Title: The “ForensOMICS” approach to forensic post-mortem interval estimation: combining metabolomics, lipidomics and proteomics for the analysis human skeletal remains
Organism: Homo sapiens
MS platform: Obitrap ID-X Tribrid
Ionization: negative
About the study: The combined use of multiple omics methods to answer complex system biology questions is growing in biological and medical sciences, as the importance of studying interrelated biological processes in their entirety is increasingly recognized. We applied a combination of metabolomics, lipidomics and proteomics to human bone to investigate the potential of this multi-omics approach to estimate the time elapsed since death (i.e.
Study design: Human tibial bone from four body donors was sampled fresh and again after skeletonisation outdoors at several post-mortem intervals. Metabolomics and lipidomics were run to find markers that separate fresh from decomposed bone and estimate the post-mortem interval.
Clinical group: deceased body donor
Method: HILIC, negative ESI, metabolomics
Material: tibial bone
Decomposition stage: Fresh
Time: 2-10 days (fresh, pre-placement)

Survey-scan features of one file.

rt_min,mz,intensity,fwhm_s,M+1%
4.13,448.848,3.2e4,28,-
4.14,575.465,3.2e4,11,44
4.16,724.870,3.0e4,38,-
4.17,477.356,3.8e4,7,46
4.18,625.150,2.8e4,10,-
4.18,637.339,2.8e4,4,-
4.20,691.500,5.8e4,7,32
4.20,411.219,5.0e4,6,23
4.21,793.164,1.1e5,7,70
4.21,495.366,4.3e4,6,40
4.21,401.923,4.0e4,59,-
4.22,917.170,4.6e4,5,-
4.23,919.169,3.6e4,5,-
4.29,619.307,7.9e4,6,44
4.32,717.516,8.9e4,6,41
4.34,668.478,3.0e4,14,-
4.36,667.476,5.4e4,12,-
4.40,507.367,1.3e5,6,36
4.42,516.836,3.4e4,10,-
4.44,524.357,3.4e4,6,32
4.44,497.338,3.3e4,6,-
4.48,651.481,3.5e4,16,-
4.52,695.506,9.0e4,11,44
4.53,469.911,3.5e4,164,-
4.54,693.492,1.1e5,14,61
4.57,1153.716,8.9e4,7,67
4.59,683.420,4.2e4,14,-
4.60,593.403,1.2e5,6,37
4.61,656.882,5.4e4,175,-
4.61,1135.703,4.3e4,8,103
4.65,495.301,8.8e4,5,33
4.65,573.317,7.0e4,6,34
4.65,544.341,3.1e4,5,-
4.67,677.496,6.9e4,10,-
4.67,771.515,5.2e4,7,41
4.69,636.458,3.5e4,7,-
4.71,705.516,6.3e4,6,47
4.71,779.552,5.0e4,9,58
4.71,461.340,4.7e4,7,-
4.73,656.823,4.9e4,60,-
4.75,763.559,1.2e5,9,42
4.76,461.304,4.9e4,6,45
4.76,711.386,4.8e4,6,-
4.76,597.409,9.0e4,7,40
4.76,614.399,7.0e4,7,41
4.78,587.381,3.3e4,6,41
4.79,871.650,3.4e4,9,66
4.80,1165.715,2.9e4,9,-
4.83,678.500,3.4e4,6,-
4.85,561.486,3.9e4,34,-
4.87,575.354,6.4e4,6,38
4.87,460.353,3.8e4,6,-
4.91,522.320,2.9e4,6,-
4.92,505.330,1.4e5,6,42
4.92,495.301,4.2e4,5,43
4.92,735.527,3.8e4,5,42
4.92,658.288,3.2e4,26,-
4.92,619.307,3.2e4,6,-
4.96,637.429,3.2e4,6,39
4.97,412.121,8.9e4,73,-
4.98,553.329,3.3e4,55,-
5.03,761.542,7.0e4,6,45
5.03,458.419,3.0e4,6,-
5.06,730.826,3.1e4,48,-
5.07,523.362,5.6e4,5,-
5.11,575.466,2.8e4,15,58
5.18,869.181,1.2e5,6,57
5.18,991.188,6.9e4,7,86
5.18,945.198,4.3e4,6,56
5.19,867.183,1.1e5,7,-
5.19,868.183,1.0e5,6,-
5.27,495.301,1.5e5,5,35
5.27,522.320,6.0e4,6,39
5.27,535.383,3.3e4,16,42
5.28,619.307,3.2e4,8,61
5.29,855.505,1.3e5,7,46
5.29,923.492,7.9e4,7,60
5.29,917.475,3.1e4,5,-
5.30,771.496,4.2e4,5,-
5.30,659.507,3.8e4,6,-
5.30,709.503,3.6e4,6,61
5.30,777.489,3.1e4,5,-
5.31,991.479,5.1e4,6,58
5.31,873.665,3.7e4,8,-
5.34,669.491,9.3e4,13,46
5.34,733.500,5.1e4,6,61
5.35,365.341,3.5e4,6,33
5.37,1179.731,1.2e5,7,75
5.38,472.238,2.9e4,5,-
5.40,1189.750,5.4e4,6,81
5.41,687.479,3.0e4,13,-
5.44,949.508,7.1e4,6,-
5.44,735.518,4.4e4,5,-
5.44,809.484,4.1e4,10,56
5.44,685.522,3.6e4,8,48
5.44,797.511,3.6e4,6,43
5.45,881.521,1.1e5,7,50
5.45,712.498,7.3e4,13,35
5.45,1017.495,3.7e4,8,70
5.47,685.479,7.5e4,13,54
